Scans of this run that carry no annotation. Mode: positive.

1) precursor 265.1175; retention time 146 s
265.1136(100)
86.0624(49)
168.0359(41)
217.0952(38)
242.1857(37)
81.0686(31)
208.0170(30)
148.1114(29)
135.0540(21)
253.0575(21)
218.9365(11)

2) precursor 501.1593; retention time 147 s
501.1581(100)
384.2189(48)
497.3742(35)
330.0881(35)
493.5802(33)
479.8991(30)
449.5393(29)
332.0821(28)
392.4178(28)
338.8173(28)
253.1682(27)
214.0495(26)
185.0789(25)
227.0860(23)
389.3861(22)
472.8020(22)
317.0839(20)
445.8319(20)
416.7661(19)
350.9054(12)
439.0131(12)
290.9021(10)

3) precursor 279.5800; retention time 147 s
268.0678(100)
277.0776(58)
215.9216(43)
113.0184(38)
200.9385(36)
263.2346(34)
277.9756(29)
259.0660(28)
237.2158(27)
232.9953(26)
147.1085(16)
232.0793(13)
273.8987(7)

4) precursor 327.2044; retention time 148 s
327.2007(100)
133.0839(57)
89.0619(53)
177.1069(39)
84.0794(25)
153.9946(25)
283.2091(23)
86.0956(23)
131.0712(22)
238.2982(21)
136.0820(21)
126.0516(20)
291.8967(20)
271.8911(20)
151.0985(19)
195.1198(19)
289.0325(19)
221.1384(18)
311.1057(18)
325.2780(18)
216.9192(17)
167.1011(16)
265.1611(15)
265.1968(15)
285.2747(15)
239.1402(14)
243.9467(14)
249.1430(14)

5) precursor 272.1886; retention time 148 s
272.1862(100)
133.0573(35)
129.0638(33)
172.9489(32)
226.0590(31)
227.8717(31)
146.9565(29)
260.9066(29)
210.1795(24)
237.0839(23)
123.1147(22)
140.1466(22)
269.9466(20)
254.2483(17)
230.9262(7)
217.7901(4)

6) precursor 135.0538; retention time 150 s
135.0539(100)
86.3634(21)

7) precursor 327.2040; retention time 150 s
250.9924(100)
133.0861(85)
177.1127(85)
290.0715(82)
267.1599(76)
267.2704(71)
134.0894(69)
136.0761(69)
89.0567(66)
116.0728(65)
227.8868(65)
270.0740(65)
121.0403(58)
213.1105(58)
285.2780(58)
325.1668(56)
221.1431(52)
239.2417(52)
321.2052(52)
283.1790(48)
183.2327(47)
286.2766(45)
291.9103(39)
177.0453(27)
270.1002(27)
306.1269(15)

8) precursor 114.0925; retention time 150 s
114.0928(100)
106.0093(50)
91.0213(41)

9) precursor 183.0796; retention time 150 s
111.0249(100)
143.9927(92)
159.9670(89)
142.9838(82)
156.1369(82)
113.9663(81)
162.9875(76)
111.1192(74)
148.0386(65)
180.0670(64)
168.0589(62)
141.9621(60)
178.9878(56)
177.9887(53)
146.1884(49)
97.9666(31)
98.0178(29)
111.9699(22)
165.0354(18)

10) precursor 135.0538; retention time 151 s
135.0539(100)
128.0446(17)
85.0433(13)
105.9930(11)
94.9779(9)
118.0828(8)
97.9864(8)

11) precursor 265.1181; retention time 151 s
86.0975(100)
220.0709(93)
231.0957(74)
198.9586(63)
102.0900(60)
127.1460(56)
152.0290(53)
263.1443(49)
155.9556(11)

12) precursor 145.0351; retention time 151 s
121.9677(100)
122.0183(63)
133.9813(60)
145.0348(51)
84.9606(46)
142.9863(45)
120.0403(44)
132.0385(42)
104.0060(41)
134.0020(41)
76.0418(37)
133.9606(35)
126.9846(32)
128.9509(32)
122.0380(32)
125.9847(31)

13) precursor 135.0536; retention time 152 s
135.0530(100)
116.0065(18)
123.9926(17)
106.9638(15)

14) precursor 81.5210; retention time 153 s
79.0171(100)
78.8192(96)
79.5217(81)

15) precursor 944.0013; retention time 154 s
943.9936(100)
602.0096(27)
750.2999(27)
446.9624(26)
848.5554(24)
153.0607(23)
692.2766(23)
163.0765(22)
721.4744(20)
150.0906(19)
516.0063(19)
608.7186(18)
695.0056(18)
725.1759(18)
851.1355(18)
879.9579(18)
225.0884(18)
855.4579(17)
882.9813(17)
690.0491(17)
107.9740(16)
839.2361(15)
861.6819(15)
616.0371(14)
787.0322(14)
264.0840(13)
633.9663(12)
854.6088(12)

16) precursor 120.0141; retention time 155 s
120.0108(100)
108.5348(92)
116.5340(52)
115.9979(44)
98.2661(12)

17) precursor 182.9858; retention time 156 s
159.9665(100)
111.0626(58)
161.0458(55)
125.9846(50)
142.0649(46)
168.0795(46)
141.9577(45)
97.9705(44)
83.0558(43)
156.9606(43)
147.0843(39)
143.9987(36)
143.0314(32)
158.9778(32)
142.9743(29)
125.1177(26)

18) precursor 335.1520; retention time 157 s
335.1512(100)
317.1408(27)
276.9256(20)
244.1645(14)
192.0568(14)
291.1365(13)
318.1298(13)
276.0955(13)
314.8499(13)
220.0563(12)
333.1403(12)
294.9223(11)
308.0407(11)
316.1251(10)
322.9010(10)
320.3935(10)
280.0122(9)
331.2239(9)
240.8783(8)
332.2092(6)
143.9870(4)
151.0914(3)
144.1302(3)

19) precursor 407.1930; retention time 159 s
407.1917(100)
359.1161(34)
389.2570(28)
271.1706(27)
386.1750(27)
227.1132(26)
356.8921(26)
202.0878(26)
367.0784(25)
384.8668(25)
175.1191(24)
391.9220(24)
299.9268(23)
341.2297(22)
192.0155(22)
327.8879(22)
362.2852(22)
121.0405(21)
335.8479(20)
405.0790(20)
255.0803(19)
362.0241(18)
218.0136(17)
134.0413(16)
323.2336(16)
404.8949(14)
357.2341(12)
405.1911(10)

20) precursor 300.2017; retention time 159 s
193.1376(100)
202.1074(24)
216.1247(17)
123.1123(15)
102.0890(12)
128.1065(11)
193.0500(10)
216.1494(10)
145.0531(10)
170.1485(10)
250.1579(9)
234.1683(9)
240.2331(9)
298.1273(9)
253.0002(8)
200.8847(8)
112.0540(8)
239.0878(8)
258.2501(8)
279.9018(8)
86.1011(8)
184.1626(8)
277.2959(8)
159.0640(8)
296.7176(8)
209.8537(7)
272.9381(7)
285.1301(7)

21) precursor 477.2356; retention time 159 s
477.2308(100)
92.0850(14)
271.0913(11)
361.9135(11)
349.8625(11)
441.6795(11)
324.8475(10)
332.0780(10)
340.0150(10)
353.3943(10)
255.0289(9)
298.8833(9)
307.0007(9)
218.9391(9)
365.4370(9)
402.0974(8)
475.5645(8)
76.0382(8)
314.1015(8)
365.1519(8)
366.8565(8)
379.2059(8)
125.0932(8)
106.0481(7)
262.1448(7)
269.3096(7)
475.4388(6)
268.0480(6)

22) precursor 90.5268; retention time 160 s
88.0219(100)
79.0164(42)
87.9900(16)
88.1151(8)
88.9065(6)

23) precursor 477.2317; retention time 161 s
477.2308(100)
472.7193(15)
399.0762(14)
90.0617(13)
153.9995(13)
171.1124(13)
470.7538(12)
285.0495(12)
334.0417(12)
216.0091(10)
435.0918(10)
250.0448(10)
382.7852(10)
451.1807(9)
250.1171(7)
354.8878(7)
413.0225(6)
436.5325(5)
250.1548(3)
415.1715(3)
234.9573(2)
441.1614(2)

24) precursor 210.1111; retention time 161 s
176.0517(100)
124.9709(91)
133.9857(89)
173.9259(77)
197.1252(76)
188.1243(74)
125.9890(71)
189.1104(65)
193.0610(65)
101.0616(64)
201.0511(64)
193.1246(56)
159.0430(36)
186.9586(20)
208.0368(20)

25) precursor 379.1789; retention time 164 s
379.1752(100)
361.1625(10)
377.1777(8)
181.0481(5)
289.1344(5)
257.1013(4)
311.1974(4)
253.9126(4)
157.1278(4)
234.1779(4)
292.3357(4)
176.0362(4)
272.2721(4)
362.1623(4)
283.2866(4)
313.2145(4)
282.8850(3)
372.0871(3)
356.8319(3)
197.0976(3)
330.9091(3)
358.2497(3)
254.1377(2)
305.0739(2)
279.8358(2)
200.7780(1)

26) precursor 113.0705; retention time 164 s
86.0590(100)
101.5121(87)
113.0743(82)
105.6636(67)
102.4400(21)

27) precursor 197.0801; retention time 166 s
197.0808(100)
161.1015(38)
174.9979(33)
167.0473(29)
175.9748(29)
158.0015(28)
174.9712(28)
113.0100(24)
178.0155(24)
186.9915(21)
136.0775(19)
161.1268(19)
175.1874(10)
175.0874(7)

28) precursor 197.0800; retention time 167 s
197.0766(100)
164.0228(27)
136.0775(22)
97.9943(21)
156.9582(21)
174.9832(18)
106.9925(18)
135.0517(17)
172.9753(5)

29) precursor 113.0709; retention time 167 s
113.0718(100)
86.0596(40)
110.9223(38)
95.0148(36)
97.8545(28)

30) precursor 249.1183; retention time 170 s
249.1177(100)
227.1113(11)
161.0716(9)
196.0850(8)
231.0471(7)
232.9192(7)
189.0584(7)
213.1192(7)
195.0253(7)
207.0576(7)
84.0502(6)
189.0365(6)
170.0734(6)
228.8966(6)
128.0557(6)
193.0749(6)
207.0054(6)
136.0680(6)
233.0710(5)
156.9854(5)
168.9108(5)
107.0500(4)
214.9377(2)
197.9246(2)

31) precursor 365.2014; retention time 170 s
147.0451(100)
145.0683(65)
253.1205(48)
189.1026(43)
305.9424(41)
199.1380(39)
121.0314(37)
233.1256(34)
266.0817(32)
329.1020(32)
124.8375(31)
219.0628(30)
159.0355(28)
101.0416(28)
276.0223(28)
346.0340(28)
148.0458(27)
235.0945(27)
280.1714(27)
173.0640(26)
363.1716(26)
235.1158(25)
322.0826(25)
173.0143(23)
277.1535(23)
278.1345(22)
199.1829(21)
256.0845(20)

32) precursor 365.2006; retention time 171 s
147.0472(100)
277.1469(61)
166.9109(46)
362.8980(42)
359.8130(41)
143.0837(39)
186.0107(39)
235.1067(38)
307.1402(38)
189.1077(36)
363.1954(36)
117.0906(36)
191.0738(36)
206.9081(35)
120.0772(34)
249.1053(34)
103.0159(33)
120.0140(33)
173.1268(32)
288.8465(32)
190.0913(31)
280.8700(31)
307.1089(30)
363.2180(30)
136.0727(29)
145.0708(28)
148.0458(28)
318.0547(28)

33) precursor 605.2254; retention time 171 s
605.2215(100)
576.1562(16)
583.4738(14)
430.3217(13)
502.4253(13)
572.1768(13)
323.1757(12)
478.1010(12)
269.1628(12)
482.1320(12)
563.6739(12)
242.0925(12)
476.2242(12)
441.8635(11)
321.1659(11)
549.2894(10)
282.1390(10)
340.8996(10)
398.1312(10)
352.1617(10)
590.6878(9)
598.7585(9)
348.1275(9)
335.4063(8)
404.0421(8)
371.1777(8)
514.9401(8)
266.1109(8)

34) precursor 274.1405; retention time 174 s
274.1400(100)
228.0672(29)
263.9193(28)
129.0549(25)
229.9996(25)
198.9251(24)
237.0659(21)
272.1309(20)
216.9605(19)
252.9690(14)
96.9281(11)
181.1605(3)

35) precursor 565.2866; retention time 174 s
565.2863(100)
545.5071(13)
239.0913(12)
357.0723(12)
143.0482(12)
447.8628(11)
491.9557(11)
327.0096(10)
233.1351(10)
331.1370(10)
480.1652(10)
497.8181(10)
563.1176(9)
477.2627(9)
501.2987(9)
527.2808(9)
213.0266(9)
324.9950(8)
546.5016(8)
237.1118(8)
525.1501(8)
302.1765(7)
333.1741(7)
173.1297(7)
403.1597(7)
495.9428(6)
522.2418(6)
327.9561(5)

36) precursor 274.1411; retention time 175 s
252.0965(100)
111.0396(86)
198.9333(78)
203.0188(78)
234.9604(63)
235.1190(62)
254.0676(62)
205.0244(57)
202.8488(54)
204.9247(52)
173.0065(46)
217.9428(18)

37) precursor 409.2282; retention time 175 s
147.0476(100)
191.0704(96)
145.0662(74)
189.0919(65)
103.0181(52)
368.8900(48)
101.0420(46)
164.0405(41)
407.2509(41)
340.2391(38)
310.0822(35)
331.9768(34)
398.7388(34)
103.0386(32)
91.0194(32)
199.0062(31)
323.1508(31)
369.1575(29)
379.2178(29)
394.0031(29)
223.8665(27)
316.8628(27)
148.0483(26)
265.7672(26)
382.8633(26)
191.1068(26)
243.1304(26)
333.9620(26)

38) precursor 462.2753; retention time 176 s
409.2222(100)
147.0449(69)
410.2257(35)
148.0483(23)
449.2187(23)
190.1046(22)
431.2177(22)
279.1268(21)
249.0427(21)
360.0924(21)
191.0721(20)
77.0039(19)
302.1659(19)
349.1898(18)
235.0975(17)
236.8605(17)
251.1721(17)
374.8347(17)
409.1475(17)
135.0423(16)
188.0453(16)
133.0849(16)
411.2422(15)
117.0907(15)
237.1177(15)
244.9729(15)
281.1445(15)
379.0126(15)

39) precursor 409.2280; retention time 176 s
147.0472(100)
121.0316(48)
145.0674(41)
166.0514(35)
103.0182(32)
148.0629(31)
191.0773(31)
317.8494(31)
234.1230(30)
367.1923(27)
189.0929(26)
235.0878(26)
313.1826(26)
369.8191(24)
316.1037(24)
310.9165(23)
369.0316(23)
297.2493(21)
344.0247(21)
299.1485(21)
166.1001(20)
306.9977(20)
279.1208(18)
293.2236(18)
279.1440(17)
363.1788(16)
370.8907(16)
385.2840(16)

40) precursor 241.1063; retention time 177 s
241.1057(100)
233.1046(14)
142.9459(13)
116.9337(11)
135.0794(10)
181.0837(8)
223.9916(8)
192.0181(5)
177.0640(5)

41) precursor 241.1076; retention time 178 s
241.1060(100)
190.0554(12)
173.8500(11)
121.9766(10)
179.0039(10)
122.0820(9)
192.0154(9)
228.8006(9)
198.9503(8)
200.9921(8)
207.1001(7)

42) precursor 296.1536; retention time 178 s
296.1542(100)
257.2500(20)
294.1487(15)
153.1346(15)
271.0721(14)
239.1035(12)
226.8524(12)
279.1541(11)
181.0534(10)
199.0737(10)
203.0416(9)
254.9213(9)
215.0488(9)
259.1334(7)
237.0566(7)
193.0420(5)
293.2782(5)
185.0411(4)
278.3239(3)
238.0713(3)

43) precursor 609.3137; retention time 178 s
455.1229(100)
606.3166(98)
536.9794(93)
607.2278(93)
411.0973(91)
278.3106(86)
107.9616(84)
341.8995(84)
181.0534(82)
393.4311(82)
406.2885(81)
463.4343(81)
480.8757(81)
278.0121(74)
135.0586(72)
331.9191(72)
415.1964(72)
312.8765(70)
494.4379(70)
606.7917(70)
569.9532(67)
158.0290(65)
483.9904(63)
528.0847(63)
333.2212(60)
165.1122(58)
589.0317(56)
593.7910(56)

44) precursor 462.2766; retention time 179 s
97.0652(100)
122.8369(98)
147.0468(98)
232.9225(92)
409.2285(92)
237.0597(88)
305.1570(82)
298.9250(76)
191.0740(73)
391.0009(67)
410.2146(63)
393.2103(61)
415.2329(61)
462.2802(61)
240.8998(59)
346.9896(57)
365.1601(53)
321.9473(49)
372.8776(49)
246.1917(47)
401.1096(47)
303.2769(35)
444.2671(31)
241.0882(27)

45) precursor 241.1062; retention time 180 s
241.1049(100)
201.2008(16)
160.8416(15)
199.9445(15)
220.0679(15)
153.1321(14)
183.1656(13)
162.0065(12)
203.1095(12)
165.0866(11)
198.0647(8)
207.0829(8)
179.1609(4)

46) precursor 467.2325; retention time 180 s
467.2260(100)
465.2231(33)
171.0632(20)
261.0771(19)
258.1385(18)
356.2007(18)
370.8831(18)
366.8799(17)
298.9869(16)
359.2364(16)
377.2608(16)
147.0506(15)
410.8593(15)
465.2715(15)
342.2379(15)
451.1474(15)
123.1192(14)
263.2024(14)
465.1785(14)
139.0399(14)
311.1024(14)
407.1307(14)
223.0223(13)
349.1788(13)
416.2791(13)
343.8365(13)
355.1505(13)
435.8767(12)

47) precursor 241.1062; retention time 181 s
241.1041(100)
207.1631(14)
84.9589(13)
126.9779(13)
175.0979(13)
180.1847(12)
223.1263(12)
206.2509(11)
197.0026(10)
208.8123(10)
208.0658(8)
186.2063(7)
196.0351(5)

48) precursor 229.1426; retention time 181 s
229.1407(100)
97.1044(23)
186.9617(23)
93.0726(22)
160.9779(21)
174.0074(21)
187.1493(20)
152.0413(20)
189.1270(20)
159.9650(19)
210.9849(19)
211.1785(18)
126.8748(17)
145.9313(17)
196.0073(15)
225.9875(15)
208.0055(13)
223.0313(6)
183.0903(3)
225.1571(3)

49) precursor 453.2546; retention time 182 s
147.0485(100)
191.0742(34)
145.0668(27)
298.2022(25)
121.0318(22)
103.0233(16)
165.0568(16)
341.3405(13)
365.8518(12)
148.0463(11)
296.0536(11)
390.2262(11)
77.0056(10)
95.0283(10)
101.0456(10)
131.0757(10)
235.0938(10)
280.1283(10)
282.3129(10)
318.1648(10)
119.0161(10)
123.1257(10)
190.1018(10)
149.0506(10)
117.0347(9)
299.2034(9)
87.0412(9)
237.1054(9)

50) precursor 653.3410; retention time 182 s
653.3355(100)
612.4925(9)
626.8250(8)
203.0896(7)
415.0907(6)
249.1964(6)
606.9578(6)
169.0556(6)
637.2350(6)
332.9269(5)
386.8821(5)
239.1064(5)
507.4622(5)
457.8123(5)
590.6107(4)
322.0577(4)
490.8706(4)
605.4936(4)
366.9634(4)
390.8904(4)
368.9435(3)
571.5635(3)
628.1802(3)
589.7989(3)
651.4109(3)
648.8398(2)
651.2687(2)
415.1190(2)

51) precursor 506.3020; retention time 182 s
506.2961(100)
453.2477(89)
145.0662(43)
147.0476(43)
165.0533(35)
452.1066(34)
191.0750(33)
454.2449(28)
133.0918(26)
446.8359(24)
418.4241(23)
444.8495(23)
103.0245(22)
209.1485(22)
166.0846(21)
223.1321(21)
452.2757(21)
369.8800(20)
95.0128(20)
148.0725(20)
190.0909(20)
401.0814(19)
114.1438(19)
220.9390(18)
411.2113(18)
189.0965(18)
77.0056(17)
471.2979(17)

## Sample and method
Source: Homo sapiens
Acquired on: maXis
Clinical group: healthy
Extract: ethanol-water (1:1)
Material: hand skin swab
Method: C18 reverse phase, ESI positive, maXis
Data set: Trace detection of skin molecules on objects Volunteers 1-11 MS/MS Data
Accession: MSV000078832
